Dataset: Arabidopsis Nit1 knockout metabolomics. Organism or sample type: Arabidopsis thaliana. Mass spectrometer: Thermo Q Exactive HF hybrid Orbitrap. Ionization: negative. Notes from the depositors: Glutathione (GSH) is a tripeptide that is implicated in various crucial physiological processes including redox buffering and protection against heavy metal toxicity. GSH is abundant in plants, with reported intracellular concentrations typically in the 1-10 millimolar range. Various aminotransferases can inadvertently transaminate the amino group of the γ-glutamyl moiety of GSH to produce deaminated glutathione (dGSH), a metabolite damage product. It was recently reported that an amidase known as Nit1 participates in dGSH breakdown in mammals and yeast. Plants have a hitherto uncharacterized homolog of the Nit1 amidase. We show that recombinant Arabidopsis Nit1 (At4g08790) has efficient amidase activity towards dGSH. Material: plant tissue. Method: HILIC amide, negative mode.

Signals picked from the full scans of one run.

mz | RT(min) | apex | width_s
108.975 | 3.84 | 1.2e6 | 6
122.975 | 3.84 | 8.9e5 | 4
252.925 | 3.84 | 7.7e5 | 6
207.932 | 3.84 | 6.6e5 | 10
495.155 | 3.84 | 4.4e5 | 6
509.170 | 3.84 | 3.4e5 | 8
117.018 | 3.85 | 1.0e6 | 2
91.002 | 3.85 | 1.7e6 | 2
115.003 | 3.88 | 6.2e5 | 5
431.192 | 3.89 | 3.1e6 | 9
129.018 | 3.89 | 1.1e6 | 21
122.975 | 3.89 | 9.6e5 | 4
73.028 | 3.89 | 7.4e5 | 2
309.119 | 3.89 | 6.7e5 | 8
112.987 | 3.89 | 3.7e5 | 29
423.161 | 3.89 | 2.6e5 | 7
122.024 | 3.90 | 7.4e5 | 5
100.003 | 3.91 | 1.7e6 | 8
100.932 | 3.91 | 1.7e6 | 2
71.013 | 3.91 | 4.4e5 | 25
176.038 | 3.91 | 2.8e5 | 10
421.164 | 3.92 | 8.5e5 | 6
111.008 | 3.92 | 3.5e5 | 11
116.927 | 3.92 | 3.1e5 | 4
447.188 | 3.92 | 3.1e5 | 10
201.802 | 3.92 | 2.7e5 | 37
118.021 | 3.92 | 2.2e6 | 2
91.002 | 3.94 | 1.9e6 | 5
132.867 | 3.95 | 1.1e6 | 5
115.003 | 3.95 | 5.9e5 | 8
149.045 | 3.95 | 4.9e5 | 10
71.013 | 3.95 | 4.6e5 | 14
113.023 | 3.95 | 2.9e5 | 22
377.109 | 3.96 | 1.5e6 | 18
146.965 | 3.96 | 1.3e6 | 5
279.858 | 3.96 | 5.3e5 | 7
464.178 | 3.96 | 4.9e5 | 12
217.970 | 3.96 | 4.4e5 | 7
367.080 | 3.96 | 3.2e5 | 8
128.931 | 3.96 | 3.1e5 | 8
131.034 | 3.96 | 2.6e5 | 11
99.008 | 3.96 | 2.5e6 | 7
394.099 | 3.96 | 6.5e5 | 9
277.861 | 3.96 | 5.6e5 | 7
216.944 | 3.96 | 4.3e5 | 6
273.002 | 3.96 | 4.0e5 | 5
309.047 | 3.96 | 3.9e5 | 7
257.028 | 3.96 | 2.7e5 | 5
201.996 | 3.98 | 3.8e5 | 8
253.093 | 4.00 | 2.2e6 | 9
146.965 | 4.00 | 1.3e6 | 2
213.017 | 4.00 | 5.5e5 | 8
378.113 | 4.00 | 2.9e5 | 15
116.994 | 4.00 | 2.9e5 | 2
100.932 | 4.01 | 1.6e6 | 11
189.076 | 4.01 | 6.2e5 | 7
167.045 | 4.01 | 5.8e5 | 7
240.036 | 4.01 | 5.2e5 | 8
117.014 | 4.01 | 4.0e5 | 3
117.043 | 4.01 | 3.0e5 | 4
217.071 | 4.01 | 2.5e5 | 7
91.002 | 4.03 | 1.7e6 | 6
146.965 | 4.04 | 1.4e6 | 2
171.029 | 4.04 | 3.5e5 | 7
148.061 | 4.04 | 2.7e5 | 6
122.975 | 4.05 | 1.4e6 | 10
231.931 | 4.05 | 6.5e5 | 46
337.070 | 4.05 | 5.0e5 | 12
173.045 | 4.05 | 4.2e5 | 18
135.065 | 4.05 | 4.1e5 | 6
115.920 | 4.05 | 3.7e5 | 9
171.042 | 4.05 | 3.0e5 | 5
181.071 | 4.06 | 2.5e6 | 6
364.089 | 4.06 | 7.7e5 | 14
226.108 | 4.06 | 7.6e5 | 16
160.841 | 4.06 | 5.3e5 | 24
255.822 | 4.06 | 4.1e5 | 25
257.819 | 4.06 | 3.8e5 | 25
91.002 | 4.10 | 1.8e6 | 2
100.932 | 4.11 | 1.4e6 | 4
347.099 | 4.12 | 3.6e6 | 8
147.065 | 4.12 | 2.9e6 | 24
322.093 | 4.12 | 2.3e6 | 7
387.166 | 4.12 | 1.8e6 | 9
350.037 | 4.12 | 1.8e6 | 9
388.133 | 4.12 | 1.4e6 | 8
187.860 | 4.12 | 1.4e6 | 42
115.003 | 4.12 | 1.1e6 | 8
189.857 | 4.12 | 9.1e5 | 42
404.120 | 4.12 | 8.6e5 | 5
385.089 | 4.12 | 6.5e5 | 6
450.162 | 4.12 | 5.6e5 | 18
335.073 | 4.12 | 5.4e5 | 7
272.078 | 4.12 | 5.3e5 | 9
388.052 | 4.12 | 3.8e5 | 5
339.067 | 4.12 | 3.7e5 | 8
116.927 | 4.12 | 3.4e5 | 7
301.093 | 4.12 | 3.0e5 | 8
128.958 | 4.12 | 3.0e5 | 34
110.024 | 4.12 | 2.8e5 | 6
308.055 | 4.12 | 2.8e5 | 7
119.946 | 4.12 | 2.4e5 | 21
111.008 | 4.14 | 5.3e5 | 7
132.867 | 4.15 | 1.2e6 | 2
133.050 | 4.15 | 8.9e5 | 9
377.100 | 4.15 | 7.6e5 | 5
186.113 | 4.15 | 5.0e5 | 19
162.838 | 4.15 | 4.9e5 | 26
424.147 | 4.15 | 4.2e5 | 7
116.927 | 4.15 | 2.7e5 | 2
190.928 | 4.15 | 2.5e5 | 43
103.002 | 4.16 | 5.7e5 | 2
101.023 | 4.19 | 5.2e5 | 34
353.859 | 4.20 | 2.9e5 | 7
351.861 | 4.20 | 2.8e5 | 6
253.039 | 4.20 | 2.8e5 | 4
315.885 | 4.20 | 2.4e5 | 7
100.003 | 4.21 | 2.0e6 | 3
140.985 | 4.21 | 3.6e5 | 8
85.028 | 4.21 | 2.3e6 | 3
91.002 | 4.21 | 2.1e6 | 6
292.031 | 4.21 | 1.7e6 | 15
323.018 | 4.21 | 6.8e5 | 5
227.019 | 4.21 | 5.9e5 | 5
281.052 | 4.21 | 5.6e5 | 14
333.083 | 4.21 | 2.6e5 | 10
243.051 | 4.22 | 1.8e6 | 11
189.076 | 4.22 | 4.9e5 | 5
151.003 | 4.22 | 4.8e5 | 6
169.013 | 4.22 | 4.6e5 | 5
263.060 | 4.22 | 3.5e5 | 4
211.028 | 4.22 | 3.1e5 | 4
199.097 | 4.22 | 2.6e5 | 3
101.023 | 4.23 | 1.0e6 | 2
100.932 | 4.24 | 1.2e6 | 22
325.015 | 4.24 | 3.0e5 | 5
144.001 | 4.24 | 2.0e6 | 3
269.031 | 4.24 | 2.7e5 | 5
101.023 | 4.25 | 1.6e6 | 3
581.188 | 4.25 | 2.8e5 | 5
132.867 | 4.26 | 1.9e6 | 6
115.002 | 4.26 | 1.6e6 | 10
134.864 | 4.26 | 1.2e6 | 26
217.071 | 4.26 | 1.2e6 | 3
469.081 | 4.26 | 8.7e5 | 6
418.135 | 4.26 | 6.2e5 | 5
421.164 | 4.26 | 4.9e5 | 7
213.017 | 4.26 | 4.9e5 | 5
351.057 | 4.26 | 4.5e5 | 7
106.980 | 4.26 | 4.4e5 | 5
229.055 | 4.26 | 4.2e5 | 3
400.945 | 4.26 | 4.1e5 | 7
321.100 | 4.26 | 3.4e5 | 5
308.054 | 4.26 | 2.6e5 | 5
223.046 | 4.27 | 2.5e6 | 7
83.013 | 4.27 | 2.3e6 | 4
208.985 | 4.27 | 2.1e6 | 7
361.151 | 4.27 | 1.7e6 | 8
248.023 | 4.27 | 1.3e6 | 10
385.151 | 4.27 | 8.6e5 | 9
87.007 | 4.27 | 8.4e5 | 5
287.005 | 4.27 | 6.2e5 | 7
377.054 | 4.27 | 5.2e5 | 4
173.017 | 4.27 | 5.2e5 | 4
140.009 | 4.27 | 4.4e5 | 6
172.966 | 4.27 | 4.2e5 | 4
104.006 | 4.27 | 4.1e5 | 4
315.003 | 4.27 | 4.0e5 | 8
309.046 | 4.27 | 3.4e5 | 10
281.070 | 4.27 | 3.1e5 | 4
63.505 | 4.27 | 3.0e5 | 14
94.980 | 4.27 | 2.6e5 | 2
254.087 | 4.27 | 2.6e5 | 3
142.966 | 4.27 | 2.5e5 | 4
305.115 | 4.27 | 2.4e5 | 3
91.002 | 4.27 | 1.7e6 | 2
177.040 | 4.27 | 1.7e6 | 8
136.862 | 4.27 | 5.8e5 | 26
182.969 | 4.27 | 3.7e5 | 9
159.029 | 4.28 | 1.5e6 | 7
122.975 | 4.29 | 3.6e6 | 6
124.987 | 4.29 | 8.5e5 | 7
127.003 | 4.29 | 6.2e5 | 11
238.028 | 4.29 | 4.0e5 | 9
68.997 | 4.29 | 3.0e5 | 10
228.051 | 4.29 | 2.4e6 | 7
229.000 | 4.29 | 1.3e6 | 8
391.033 | 4.29 | 9.5e5 | 7
155.009 | 4.29 | 4.5e5 | 6
120.995 | 4.29 | 3.6e5 | 4
390.037 | 4.29 | 3.2e5 | 4
254.089 | 4.29 | 2.8e5 | 10
373.022 | 4.29 | 2.5e5 | 4
383.047 | 4.30 | 2.7e6 | 7
183.999 | 4.30 | 2.1e6 | 7
101.023 | 4.30 | 1.7e6 | 4
147.029 | 4.30 | 1.5e6 | 9
256.020 | 4.30 | 1.1e6 | 11
73.028 | 4.30 | 9.9e5 | 9
275.041 | 4.30 | 5.4e5 | 8
